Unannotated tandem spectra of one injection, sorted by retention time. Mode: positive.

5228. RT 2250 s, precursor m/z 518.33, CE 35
mz 184.04 intens 100; mz 185.13 intens 4; mz 500.38 intens 44; mz 501.39 intens 9

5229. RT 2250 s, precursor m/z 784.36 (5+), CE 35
mz 764.95 intens 10; mz 938.13 intens 3; mz 943.95 intens 12; mz 944.72 intens 3; mz 951.50 intens 5; mz 952.49 intens 4; mz 956.07 intens 100

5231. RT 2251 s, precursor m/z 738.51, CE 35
mz 597.47 intens 100; mz 598.48 intens 34

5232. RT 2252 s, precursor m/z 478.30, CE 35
mz 337.34 intens 100; mz 338.45 intens 13; mz 460.26 intens 3

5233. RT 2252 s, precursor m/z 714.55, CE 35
mz 534.40 intens 15; mz 573.51 intens 30; mz 574.56 intens 10; mz 696.37 intens 100

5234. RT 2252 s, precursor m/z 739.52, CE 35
mz 597.51 intens 100; mz 598.49 intens 44; mz 599.48 intens 8

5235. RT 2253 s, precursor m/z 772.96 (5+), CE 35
mz 753.72 intens 5; mz 905.26 intens 6; mz 924.36 intens 3; mz 929.58 intens 17; mz 930.42 intens 9; mz 934.53 intens 5; mz 937.17 intens 3; mz 938.39 intens 3; mz 941.14 intens 7; mz 941.90 intens 100

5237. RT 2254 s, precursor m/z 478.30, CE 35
mz 337.35 intens 100; mz 338.31 intens 14; mz 460.20 intens 3

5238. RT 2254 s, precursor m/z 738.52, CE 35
mz 597.46 intens 100; mz 598.57 intens 31

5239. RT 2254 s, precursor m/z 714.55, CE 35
mz 534.43 intens 16; mz 573.46 intens 38; mz 574.59 intens 11; mz 601.66 intens 3; mz 696.36 intens 100

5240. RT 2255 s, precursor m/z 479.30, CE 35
mz 337.31 intens 100; mz 338.30 intens 22; mz 460.23 intens 4

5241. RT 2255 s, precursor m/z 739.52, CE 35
mz 597.54 intens 100; mz 598.53 intens 34; mz 599.52 intens 8

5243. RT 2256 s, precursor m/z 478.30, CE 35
mz 337.36 intens 100; mz 338.34 intens 17; mz 460.26 intens 4

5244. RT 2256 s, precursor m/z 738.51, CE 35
mz 597.49 intens 100; mz 598.58 intens 29

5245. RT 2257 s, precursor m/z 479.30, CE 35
mz 337.31 intens 100; mz 338.31 intens 24; mz 460.25 intens 4

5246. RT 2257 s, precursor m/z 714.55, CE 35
mz 534.38 intens 17; mz 552.19 intens 3; mz 573.53 intens 39; mz 574.51 intens 11; mz 601.45 intens 3; mz 696.39 intens 100

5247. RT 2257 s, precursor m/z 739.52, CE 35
mz 597.50 intens 100; mz 598.50 intens 39; mz 599.52 intens 7

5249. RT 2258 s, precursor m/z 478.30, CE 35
mz 337.36 intens 100; mz 338.31 intens 15; mz 460.25 intens 4

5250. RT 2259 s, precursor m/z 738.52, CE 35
mz 597.51 intens 100; mz 598.47 intens 27

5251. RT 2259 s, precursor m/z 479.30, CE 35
mz 337.34 intens 100; mz 338.32 intens 20; mz 460.23 intens 4

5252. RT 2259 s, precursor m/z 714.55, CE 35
mz 534.41 intens 20; mz 573.53 intens 39; mz 574.50 intens 13; mz 600.91 intens 3; mz 696.38 intens 100

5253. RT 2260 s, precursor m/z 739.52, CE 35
mz 597.51 intens 100; mz 598.50 intens 44; mz 599.56 intens 8

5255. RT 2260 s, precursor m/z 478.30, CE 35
mz 337.35 intens 100; mz 338.41 intens 14; mz 460.20 intens 3

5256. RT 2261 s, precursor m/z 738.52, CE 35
mz 597.54 intens 100; mz 598.49 intens 35

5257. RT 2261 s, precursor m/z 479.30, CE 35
mz 337.32 intens 100; mz 338.32 intens 23; mz 460.26 intens 4

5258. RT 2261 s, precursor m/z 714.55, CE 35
mz 534.41 intens 14; mz 573.47 intens 35; mz 574.62 intens 14; mz 696.40 intens 100

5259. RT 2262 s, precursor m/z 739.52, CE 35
mz 597.49 intens 100; mz 598.49 intens 41; mz 599.53 intens 7

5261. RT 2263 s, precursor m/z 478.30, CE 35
mz 337.31 intens 100; mz 338.30 intens 18; mz 460.26 intens 4

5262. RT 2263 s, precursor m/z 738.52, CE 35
mz 597.47 intens 100; mz 598.49 intens 35

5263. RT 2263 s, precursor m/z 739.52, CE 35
mz 597.51 intens 100; mz 598.49 intens 38; mz 599.50 intens 8

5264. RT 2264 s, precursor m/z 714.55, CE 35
mz 534.32 intens 16; mz 573.43 intens 42; mz 574.50 intens 12; mz 601.49 intens 3; mz 696.38 intens 100

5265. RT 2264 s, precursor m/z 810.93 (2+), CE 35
mz 666.12 intens 17; mz 667.00 intens 4; mz 671.22 intens 3; mz 679.90 intens 35; mz 680.55 intens 34; mz 681.61 intens 4; mz 722.62 intens 17; mz 723.57 intens 4; mz 727.74 intens 7; mz 736.67 intens 100; mz 737.48 intens 17; mz 738.18 intens 6; mz 788.19 intens 15; mz 793.24 intens 7; mz 994.51 intens 5; mz 1065.52 intens 9; mz 1066.58 intens 4; mz 1164.56 intens 19; mz 1165.57 intens 9; mz 1166.62 intens 3; mz 1221.62 intens 10; mz 1222.64 intens 6; mz 1223.76 intens 3

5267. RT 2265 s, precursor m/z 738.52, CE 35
mz 597.54 intens 100; mz 598.53 intens 31

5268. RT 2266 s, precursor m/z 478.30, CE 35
mz 337.30 intens 100; mz 338.36 intens 16; mz 460.27 intens 4

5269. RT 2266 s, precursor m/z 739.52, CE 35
mz 597.45 intens 100; mz 598.48 intens 45; mz 599.59 intens 7

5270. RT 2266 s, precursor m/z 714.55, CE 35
mz 534.47 intens 18; mz 573.46 intens 40; mz 574.48 intens 15; mz 601.46 intens 4; mz 696.42 intens 100

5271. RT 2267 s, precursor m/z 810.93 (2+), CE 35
mz 665.90 intens 11; mz 666.57 intens 7; mz 680.12 intens 54; mz 681.16 intens 10; mz 722.61 intens 14; mz 723.49 intens 4; mz 727.80 intens 5; mz 736.68 intens 100; mz 737.65 intens 14; mz 788.13 intens 14; mz 793.67 intens 6; mz 994.48 intens 5; mz 1065.53 intens 10; mz 1066.60 intens 4; mz 1164.56 intens 15; mz 1165.57 intens 11; mz 1166.67 intens 4; mz 1221.61 intens 8; mz 1222.64 intens 6

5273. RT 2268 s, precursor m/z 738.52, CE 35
mz 597.51 intens 100; mz 598.51 intens 30

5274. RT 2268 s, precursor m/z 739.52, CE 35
mz 597.52 intens 100; mz 598.52 intens 41; mz 599.45 intens 8

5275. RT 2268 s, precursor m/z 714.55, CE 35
mz 516.63 intens 3; mz 534.41 intens 16; mz 573.55 intens 43; mz 574.62 intens 15; mz 601.60 intens 5; mz 696.31 intens 100

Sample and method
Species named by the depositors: Glycine max
Mass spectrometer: LTQ-FT (Thermo Fisher Scientific)
Run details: organism: Glycine max; cultivar: Kamogawashichiri; tissue: green seed
Study: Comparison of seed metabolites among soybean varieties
